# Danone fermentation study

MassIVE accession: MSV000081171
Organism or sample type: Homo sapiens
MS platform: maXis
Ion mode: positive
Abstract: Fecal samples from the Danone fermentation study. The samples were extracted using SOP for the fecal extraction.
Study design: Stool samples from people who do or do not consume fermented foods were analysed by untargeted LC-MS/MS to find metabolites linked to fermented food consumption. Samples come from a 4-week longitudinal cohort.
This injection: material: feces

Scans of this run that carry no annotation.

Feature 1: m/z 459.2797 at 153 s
89.0595 367
133.0838 398
177.1089 174
221.1376 141
239.1497 87
265.1622 145
267.0952 87
285.1581 94
381.1584 96
459.2805 999

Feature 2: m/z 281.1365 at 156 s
105.0326 44
123.0425 58
127.1103 59
133.0322 47
165.0869 70
167.0649 43
251.1361 86
265.1382 47
279.1728 46
281.1353 999

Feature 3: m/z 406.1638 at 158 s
167.0664 138
181.0491 103
182.0559 644
203.1178 90
210.0865 737
249.1286 172
381.1398 140
386.2835 119
404.2125 132
406.1684 999

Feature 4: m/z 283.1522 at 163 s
123.0424 999
153.0566 124
181.0500 483
225.1086 348
251.1249 242
265.1389 139
270.0587 219
279.0638 108
281.1871 139
283.1521 947

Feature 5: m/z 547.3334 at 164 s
89.0583 515
133.0864 374
177.1121 327
181.0508 113
221.1363 110
283.1730 119
337.1067 999
338.1042 300
441.2701 109
547.3364 944

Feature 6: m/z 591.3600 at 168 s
87.0458 149
89.0604 599
133.0851 845
177.1120 397
221.1403 165
265.1625 146
275.1237 113
337.1050 137
547.3115 118
591.3530 999

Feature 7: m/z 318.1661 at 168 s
101.0590 109
105.0333 225
149.0601 837
150.0343 99
150.0642 670
152.0782 114
175.0790 86
178.0432 124
252.0753 164
318.1681 999

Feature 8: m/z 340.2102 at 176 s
89.0605 511
90.0647 75
102.0635 68
105.0340 78
124.0807 162
133.0864 381
163.0752 306
164.0718 131
265.1616 72
338.1080 999

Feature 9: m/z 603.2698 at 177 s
209.0519 47
227.0607 166
245.0697 277
246.0722 42
263.0807 391
281.0915 35
415.1643 999
416.1703 225
417.1707 47
433.1744 59

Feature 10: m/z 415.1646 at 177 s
163.0383 219
171.0314 64
209.0501 97
218.0719 66
227.0597 304
245.0701 548
263.0800 585
264.0794 90
413.2191 71
415.1642 999

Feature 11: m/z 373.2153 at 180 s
80.0552 199
89.0592 999
133.0873 236
144.0783 379
149.0614 403
166.0910 276
177.1125 428
188.1018 416
211.1718 438
232.1342 195

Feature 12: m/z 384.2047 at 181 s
145.0131 49
166.0901 62
177.1087 48
226.1100 102
227.1015 48
258.0055 46
259.0609 55
259.1270 65
313.2111 61
384.2042 999

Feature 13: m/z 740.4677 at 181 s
89.0593 593
133.0844 343
337.1046 437
365.1352 328
429.1521 976
430.1540 671
431.1652 999
530.7625 359
723.4513 351
740.4743 726

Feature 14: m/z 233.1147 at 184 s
105.0373 32
120.0818 33
161.9960 31
167.0706 33
179.0367 30
186.0488 31
211.0472 42
218.0700 43
222.0634 30
233.1144 999

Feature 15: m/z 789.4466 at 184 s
182.1463 89
219.0651 100
250.1225 87
283.1988 92
375.0930 124
395.1186 92
465.2233 92
499.2002 100
500.1969 89
789.4504 999

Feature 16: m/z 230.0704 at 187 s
105.0333 523
149.0602 202
150.0623 129
179.0012 141
181.0390 61
197.0119 263
207.0536 68
215.0230 328
225.0650 91
230.0708 999

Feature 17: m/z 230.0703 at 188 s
105.0335 572
149.0595 164
150.0625 105
163.0280 74
179.0022 146
181.0375 71
197.0119 229
215.0227 311
225.0653 61
230.0708 999

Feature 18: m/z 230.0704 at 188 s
105.0339 587
106.0362 111
149.0604 134
150.0635 108
179.0014 134
181.0371 73
197.0125 225
215.0220 369
225.0647 107
230.0707 999

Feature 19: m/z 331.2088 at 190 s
105.0331 86
120.9848 28
129.0668 27
149.0587 413
150.0626 66
247.1310 26
328.8933 26
329.1442 50
329.1957 94
331.2095 999

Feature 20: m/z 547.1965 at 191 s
233.0779 161
337.1048 999
338.1086 179

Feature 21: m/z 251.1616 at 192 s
101.0661 22
105.0181 21
126.0302 20
181.1213 21
183.1374 23
206.1157 24
233.1562 22
235.1672 34
247.1062 24
251.1615 999

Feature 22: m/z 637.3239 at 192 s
269.1277 60
271.1452 90
285.1605 51
343.1654 540
344.1727 999
345.1786 199
469.2549 164
512.2410 123
513.2371 60
637.3235 837

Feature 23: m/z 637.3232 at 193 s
257.0717 37
271.1453 109
285.1583 73
343.1660 478
344.1732 913
345.1770 188
469.2580 146
470.2563 37
512.2426 123
637.3230 999

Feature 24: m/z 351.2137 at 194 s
173.0477 55
227.0770 52
235.0945 150
237.1115 64
293.1343 68
307.1540 83
335.2326 66
349.1288 52
349.1651 148
351.2122 999

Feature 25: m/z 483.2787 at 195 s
89.0606 864
133.0863 999
144.0797 355
166.0941 525
177.1115 575
188.1059 355
189.1072 214
210.1192 236
233.0784 210
243.1509 248

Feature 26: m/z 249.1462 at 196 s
109.0618 68
109.0998 45
134.0594 45
149.0945 47
160.9920 85
165.0495 49
196.9957 45
226.0465 58
236.1122 49
249.1468 999

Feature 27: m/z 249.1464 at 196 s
124.0746 71
161.1358 73
186.0757 102
187.0831 82
207.0990 192
208.9446 82
209.0813 102
228.1718 102
247.0905 79
249.1474 999

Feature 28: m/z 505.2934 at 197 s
89.0603 893
133.0861 999
144.0776 285
166.0890 408
177.1124 643
188.1060 189
199.1254 232
210.1160 325
221.1376 313
254.1443 207

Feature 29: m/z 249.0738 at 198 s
107.0478 133
109.1019 145
129.0522 999
130.0564 153
169.0999 126
197.0159 164
215.0232 156
220.0891 183
233.1490 137
249.0750 610

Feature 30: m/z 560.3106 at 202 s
89.0623 44
133.0859 99
210.1134 41
277.0943 31
549.3262 72
549.8258 114
557.3018 55
557.8282 132
558.3315 71
560.3120 999

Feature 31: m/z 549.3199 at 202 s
89.0601 238
133.0845 219
144.0784 112
166.0921 123
177.1120 99
188.1044 86
210.1174 130
233.0787 205
337.1061 999
338.1056 169

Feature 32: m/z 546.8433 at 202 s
89.0606 154
133.0865 265
166.0903 95
177.1125 186
188.1022 81
221.1386 107
233.0777 172
243.1508 56
337.1053 999
338.1081 206

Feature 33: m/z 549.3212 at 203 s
89.0603 105
133.0854 162
166.0889 52
177.1122 94
232.1260 86
233.0789 205
233.1153 68
337.1054 999
338.1074 186
549.3142 67

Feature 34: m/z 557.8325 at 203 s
89.0567 532
133.0821 831
149.0607 326
177.1121 521
188.1005 603
298.1730 331
546.8349 255
549.3180 961
556.3042 299
557.8317 999

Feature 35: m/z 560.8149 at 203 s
89.0587 320
131.0739 108
133.0854 219
337.1038 417
338.1064 117
549.3025 100
557.8306 110
558.3372 279
558.8184 167
560.8103 999

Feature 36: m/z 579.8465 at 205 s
89.0610 692
133.0853 726
144.0778 339
177.1148 412
221.1387 395
267.1564 325
337.1083 629
568.8430 412
571.3284 500
579.8430 999

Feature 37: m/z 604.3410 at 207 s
89.0602 816
102.0674 328
133.0889 795
155.1029 274
177.1118 734
199.1250 271
221.1398 470
337.1078 277
601.8465 265
604.3389 999

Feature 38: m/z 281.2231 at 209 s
129.0956 71
165.0687 72
181.1253 71
197.0598 83
205.1604 81
211.0757 197
263.1621 83
263.2106 335
264.2126 118
281.2240 999

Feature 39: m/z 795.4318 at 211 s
149.0596 91
297.1469 104
315.1574 110
315.2318 100
369.2042 105
375.2549 200
405.2292 89
445.2618 135
481.2802 999
482.2826 281

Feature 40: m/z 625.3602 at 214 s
301.1597 159
343.1681 228
344.1729 489
345.1804 151
468.2480 999
469.2537 214
593.3304 866
594.3313 260
622.0264 151
625.3636 785

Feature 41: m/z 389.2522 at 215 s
111.0826 34
151.0701 41
217.0815 40
228.0688 37
273.0579 35
333.1730 40
352.1753 42
371.2439 54
386.1602 35
389.2510 999

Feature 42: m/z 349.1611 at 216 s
95.0500 57
117.9184 41
165.1038 40
167.0925 37
201.0229 36
222.1110 41
223.1518 47
263.0920 40
330.1736 54
349.1617 999

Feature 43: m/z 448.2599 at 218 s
158.0940 82
233.0811 93
247.1204 80
249.1344 102
264.1597 78
322.1674 175
323.1761 379
324.1776 122
430.3315 235
448.2606 999

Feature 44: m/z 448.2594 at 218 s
235.1296 90
316.1955 78
323.1769 642
359.1416 84
361.0437 80
390.2842 82
430.3297 434
431.3411 138
446.2687 111
448.2615 999

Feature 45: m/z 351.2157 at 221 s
84.0824 19
105.0334 26
109.0636 20
209.0817 20
255.2029 18
291.1265 20
307.1189 19
333.1991 21
349.1989 121
351.2149 999

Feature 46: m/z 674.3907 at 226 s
257.1265 166
291.1679 45
337.1067 174
343.1643 64
363.2150 45
365.1364 173
424.2245 105
549.3093 234
550.3040 62
674.3911 999

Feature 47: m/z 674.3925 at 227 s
163.0728 138
331.1659 128
337.1080 435
343.1673 189
365.1361 600
385.1477 120
424.2205 148
433.2280 124
549.3129 337
674.3905 999

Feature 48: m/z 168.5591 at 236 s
105.0332 999
106.0370 153
133.0137 83
148.0453 79
148.9934 113
151.0298 212
157.0543 401
161.0903 92
166.0567 347
167.0240 68

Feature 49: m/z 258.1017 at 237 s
105.0337 142
163.0767 131
164.0785 119
179.0001 101
197.0116 330
197.0824 213
206.0878 130
209.0691 78
215.0225 342
258.1010 999

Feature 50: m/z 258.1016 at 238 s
105.0331 156
160.9922 136
163.0745 176
164.0789 148
179.0009 170
197.0123 360
197.0826 258
206.0899 166
215.0230 414
258.1022 999

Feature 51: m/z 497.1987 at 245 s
117.0701 41
125.0915 40
175.1155 36
259.0950 165
260.0937 36
261.1107 999
262.1125 140
377.1607 39
437.1751 91
497.1952 654

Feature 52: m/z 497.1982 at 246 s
117.0733 86
175.1138 93
259.0953 290
261.0782 51
261.1100 999
262.1118 93
317.1425 70
377.1602 106
437.1792 130
497.2012 985

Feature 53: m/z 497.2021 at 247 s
117.0706 30
133.1020 27
259.0936 999
260.0995 82
261.1095 695
262.1138 116
377.1612 50
437.1826 56
495.2816 28
497.2005 233

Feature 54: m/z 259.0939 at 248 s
257.0839 5
259.0938 999

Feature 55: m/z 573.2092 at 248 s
138.0927 26
259.0942 213
260.0968 26
261.1097 381
262.1172 36
265.1107 24
336.9743 23
337.1055 999
338.1065 84
365.1340 94

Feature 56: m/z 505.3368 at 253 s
105.0366 100
178.9995 81
225.0439 68
261.1055 70
263.1300 81
303.1674 70
348.1144 174
356.1894 77
458.0204 84
505.3309 999

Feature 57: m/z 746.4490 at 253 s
121.1014 104
132.9702 99
251.0864 114
318.0455 94
409.2286 162
416.0936 132
502.2211 109
650.6687 96
708.1516 99
746.4448 999

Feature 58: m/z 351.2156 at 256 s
124.9370 43
135.0918 53
150.0612 50
244.0645 52
244.9256 71
322.8793 53
326.8436 50
349.2037 106
349.2760 50
351.2137 999

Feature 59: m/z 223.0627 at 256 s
150.9382 131
182.9062 110
207.0351 119
207.1378 140
209.0105 205
210.0127 183
211.0569 128
214.9954 119
215.0175 147
223.0619 999

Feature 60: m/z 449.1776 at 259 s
199.1440 54
241.1946 49
251.0096 54
252.1388 56
283.1859 56
397.3084 64
398.3190 61
434.3265 56
447.2883 114
449.1823 999
